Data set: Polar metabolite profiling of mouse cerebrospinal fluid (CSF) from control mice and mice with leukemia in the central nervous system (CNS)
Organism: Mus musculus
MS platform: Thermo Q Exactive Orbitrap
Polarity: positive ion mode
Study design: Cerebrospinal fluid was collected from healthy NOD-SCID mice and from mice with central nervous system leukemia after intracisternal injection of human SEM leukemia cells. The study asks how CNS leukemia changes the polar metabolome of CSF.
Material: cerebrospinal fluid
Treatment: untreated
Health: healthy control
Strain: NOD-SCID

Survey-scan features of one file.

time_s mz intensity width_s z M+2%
491 240.107 3.8e5 30 - -
491 281.133 3.7e5 10 - -
491 226.118 3.1e5 22 - -
491 240.086 3.0e5 14 - -
491 175.079 2.9e5 13 - -
491 253.081 2.9e5 33 - -
491 297.107 2.6e5 17 - -
492 316.102 1.8e6 21 1 -
492 140.118 1.3e6 24 - -
492 190.131 1.1e6 21 - -
492 127.039 8.9e5 17 - -
492 104.111 8.7e5 16 - -
492 112.112 4.5e5 68 - -
492 157.049 3.7e5 22 - -
492 376.123 2.9e5 38 - -
492 452.139 2.8e5 16 - -
492 410.128 2.6e5 8 - -
492 104.097 2.5e5 11 - -
494 237.108 6.8e5 37 - -
494 202.180 3.9e5 168 - -
494 393.149 3.8e5 38 - -
494 374.165 3.5e5 13 - -
494 368.154 2.9e5 13 - -
496 300.164 1.7e6 14 - -
496 271.092 1.6e6 36 - -
496 248.123 5.3e5 24 - -
496 104.079 4.8e5 10 - -
496 277.089 4.7e5 17 - -
496 167.110 3.8e5 21 - -
496 144.048 3.1e5 8 - -
496 232.100 3.0e5 17 - -
496 323.144 2.7e5 35 - -
497 307.095 8.6e5 11 - -
497 338.144 6.6e5 32 - -
497 328.104 6.5e5 36 - -
497 258.144 5.1e5 19 - -
497 318.201 4.7e5 27 - -
497 329.133 3.8e5 43 - -
497 250.104 3.8e5 6 - -
497 114.110 2.4e5 17 - -
499 286.102 8.4e5 14 - -
499 378.138 5.1e5 30 - -
499 269.133 4.1e5 10 - -
499 154.043 3.3e5 10 - -
499 345.128 2.3e5 14 - -
500 224.076 2.2e6 13 - -
500 211.107 8.0e5 27 - -
500 149.026 7.2e5 14 - -
500 284.116 5.1e5 10 - -
500 275.159 4.4e5 11 - -
500 228.086 3.0e5 13 - -
500 284.075 2.7e5 10 - -
502 302.105 3.8e5 19 - -
502 261.144 3.4e5 17 - -
503 290.122 1.6e6 11 - -
503 342.201 1.0e6 11 - -
503 182.165 3.2e5 73 - -
505 230.113 1.4e6 49 - -
505 86.096 9.9e5 17 - -
505 247.128 7.6e5 21 - -
505 331.545 7.5e5 22 - -
505 284.150 6.4e5 13 - -
505 418.253 6.4e5 32 - -
505 157.097 5.9e5 17 - -
505 375.082 5.5e5 6 - -
505 344.217 5.0e5 10 - -
505 163.071 4.8e5 30 - -
505 231.133 4.3e5 17 - -
505 380.238 4.2e5 22 - -
505 112.087 3.5e5 25 - -
507 286.091 8.7e5 48 - -
507 168.042 3.2e5 8 - -
508 204.063 2.1e6 16 - -
508 262.840 8.2e5 22 - -
508 260.160 7.2e5 16 - -
508 185.064 7.0e5 10 - -
508 393.756 5.9e5 13 - -
508 155.010 5.2e5 6 - -
508 203.144 5.2e5 11 - -
508 247.139 5.1e5 11 - -
508 168.076 4.7e5 27 - -
510 174.087 2.6e6 16 - -
510 565.998 1.1e6 13 - -
510 247.057 8.5e5 10 - -
510 417.233 8.5e5 16 - -
510 347.088 7.2e5 14 - -
510 200.103 5.2e5 27 - -
510 235.128 4.3e5 11 - -
510 208.071 3.7e5 8 - -
510 171.149 2.8e5 10 - -
511 203.056 2.7e6 16 - -
511 149.034 1.7e6 16 - -
511 203.058 1.4e6 16 - -
511 109.039 1.2e6 16 - -
511 196.060 1.2e6 22 - -
511 127.050 1.0e6 35 - -
511 186.053 7.7e5 17 - -
511 185.047 7.2e5 14 - -
511 202.988 6.4e5 13 - -
511 243.047 6.3e5 24 - -
